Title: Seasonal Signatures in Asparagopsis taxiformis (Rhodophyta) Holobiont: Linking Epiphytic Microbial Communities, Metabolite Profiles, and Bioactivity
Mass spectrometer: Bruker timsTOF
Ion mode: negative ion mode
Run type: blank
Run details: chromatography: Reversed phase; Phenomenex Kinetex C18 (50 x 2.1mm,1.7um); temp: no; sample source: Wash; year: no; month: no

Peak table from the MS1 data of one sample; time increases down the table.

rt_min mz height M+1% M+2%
0.26 220.9003 1.4e3 - -
0.30 224.9163 1.3e3 - -
0.32 346.8467 1.3e3 - -
0.70 117.9288 1.2e3 - -
0.87 224.9161 1.5e3 - -
0.95 346.8466 1.4e3 - -
0.99 264.9088 1.3e3 - -
1.09 156.9432 1.2e3 - -
1.14 117.9285 1.2e3 - -
1.19 346.8475 1.2e3 - -
1.31 140.9781 1.2e3 - -
1.50 224.9161 1.3e3 - -
1.64 162.9602 1.4e3 - -
1.76 220.9000 1.4e3 - -
1.86 264.9087 1.1e3 - -
1.93 346.8466 1.2e3 - -
2.27 204.9134 1.2e3 - -
2.39 156.9434 1.2e3 - -
2.62 140.9783 1.1e3 - -
2.74 220.9001 1.4e3 - -
2.87 224.9160 1.2e3 - -
2.98 346.8463 1.2e3 - -
3.05 142.9963 1.4e3 - -
3.05 204.9714 1.1e3 - -
3.13 310.8781 1.2e3 - -
3.25 264.9085 1.3e3 - -
3.39 452.8130 1.2e3 - -
3.39 204.9709 1.1e3 - -
3.59 452.8134 1.3e3 - -
3.59 341.8689 1.1e3 - -
3.66 346.8476 1.4e3 - -
3.68 397.8604 1.3e3 - -
3.78 201.0260 1.4e3 - -
3.85 308.8850 1.2e3 - -
3.94 450.8415 1.3e3 - -
3.99 262.9078 1.5e3 - -
4.06 436.8423 1.4e3 - -
4.09 116.9506 1.2e3 - -
4.23 546.8261 1.2e3 - -
4.31 321.0268 1.4e3 - -
